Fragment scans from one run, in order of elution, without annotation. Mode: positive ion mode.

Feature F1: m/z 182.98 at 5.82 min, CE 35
165.039 7
159.938 1
141.875 100
140.930 1

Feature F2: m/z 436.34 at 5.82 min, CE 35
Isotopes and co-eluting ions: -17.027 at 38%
419.452 3
417.699 4
416.133 2
405.199 2
395.262 12
391.168 100
389.807 3
364.734 8
347.958 4
274.176 1
261.065 2
218.895 2
149.054 2

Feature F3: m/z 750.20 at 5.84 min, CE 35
737.091 100
712.866 39
700.981 26
665.208 12

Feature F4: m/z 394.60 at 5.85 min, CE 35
387.966 92
379.070 71
377.791 64
373.423 100
371.977 81
368.362 57
367.397 54
353.781 28
352.957 88
332.168 24
310.963 54
153.156 64

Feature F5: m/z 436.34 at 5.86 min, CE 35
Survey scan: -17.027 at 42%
419.316 5
417.652 3
404.983 1
395.467 2
391.030 100
389.761 2
376.962 2
375.786 9
363.944 4
363.032 2
350.299 6
347.799 5
260.326 5

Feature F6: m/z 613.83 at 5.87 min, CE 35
595.289 86
593.301 37
577.174 70
572.719 100
423.196 80

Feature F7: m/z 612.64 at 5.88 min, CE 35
594.219 100
590.105 34
576.609 12
566.749 57
509.839 34

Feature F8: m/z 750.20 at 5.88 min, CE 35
692.110 72
688.039 100
654.762 34
605.812 32

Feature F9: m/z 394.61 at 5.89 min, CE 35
381.171 33
359.035 18
353.051 18
349.393 100
333.930 67
285.015 18
281.067 45
253.265 23

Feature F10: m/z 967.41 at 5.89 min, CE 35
887.472 100
295.413 41

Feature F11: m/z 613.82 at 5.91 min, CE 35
578.390 74
484.132 100

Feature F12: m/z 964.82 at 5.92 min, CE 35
921.564 100
888.422 56
876.034 88
650.445 71

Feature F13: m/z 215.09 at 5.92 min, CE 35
197.083 100
193.922 2
191.973 1
187.057 7
178.973 18
171.204 1
168.875 15
128.908 1
101.084 4
92.984 1

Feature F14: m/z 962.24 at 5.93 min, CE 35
937.905 100
918.299 47
858.342 12
761.336 13
514.548 34
449.136 34
402.009 38

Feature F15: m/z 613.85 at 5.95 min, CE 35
595.813 100
589.634 17
572.970 72
569.307 60
509.477 22
480.137 78

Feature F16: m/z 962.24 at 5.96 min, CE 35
944.411 30
933.376 42
926.666 100
755.015 46
651.965 26
631.139 11
610.176 47
582.782 28
482.835 12

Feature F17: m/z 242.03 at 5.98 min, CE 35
225.064 1
224.141 11
223.116 2
218.960 2
214.009 2
200.818 100
197.091 2
181.858 4

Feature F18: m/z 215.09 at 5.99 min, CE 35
197.079 100
186.895 5
184.951 1
178.846 4
171.140 2
168.928 6
167.064 1
154.862 1
151.046 1
100.878 3

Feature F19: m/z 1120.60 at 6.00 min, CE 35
990.344 37
890.105 96
746.188 100

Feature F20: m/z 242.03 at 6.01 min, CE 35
224.100 7
223.197 1
200.829 100
171.798 1

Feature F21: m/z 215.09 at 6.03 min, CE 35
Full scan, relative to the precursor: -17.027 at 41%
197.080 100
186.942 7
185.011 1
179.051 5
173.952 2
173.197 2
168.847 6
155.070 4
152.906 2
101.001 2

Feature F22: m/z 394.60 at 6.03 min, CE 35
377.292 100
353.100 61

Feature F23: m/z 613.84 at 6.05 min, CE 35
595.932 58
586.469 49
579.070 100
571.231 30
398.793 29
398.185 51

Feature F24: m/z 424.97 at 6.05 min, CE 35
415.474 97
409.386 100
406.766 71
393.349 28
381.002 16
317.239 32

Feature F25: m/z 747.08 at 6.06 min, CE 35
588.240 100

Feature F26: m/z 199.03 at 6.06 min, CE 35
181.035 100
163.093 25
157.967 75
153.048 14
151.185 20
131.050 16
121.028 14
113.971 18
99.950 29
82.947 17
68.975 6

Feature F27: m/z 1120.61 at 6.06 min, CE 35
862.256 100

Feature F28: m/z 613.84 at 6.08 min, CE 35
578.343 44
568.565 25
554.191 35
528.614 100
511.239 44
281.168 38

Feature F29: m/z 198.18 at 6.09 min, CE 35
180.886 8
180.111 100
169.993 50
163.142 15
156.980 51
142.160 9
139.090 11
138.099 18
135.003 6
128.013 29
111.101 32
107.051 19
96.999 22
95.054 35
93.095 20
83.000 41
78.976 42
68.941 41

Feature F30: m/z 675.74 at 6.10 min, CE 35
648.484 100
631.448 20
628.958 61
611.040 37

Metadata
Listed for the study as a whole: food metagenome, blank sample
Mass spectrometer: LTQ-FT (Thermo Fisher Scientific)
This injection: organism: food metagenome; food: Lactic acid bacteria beverages
Study: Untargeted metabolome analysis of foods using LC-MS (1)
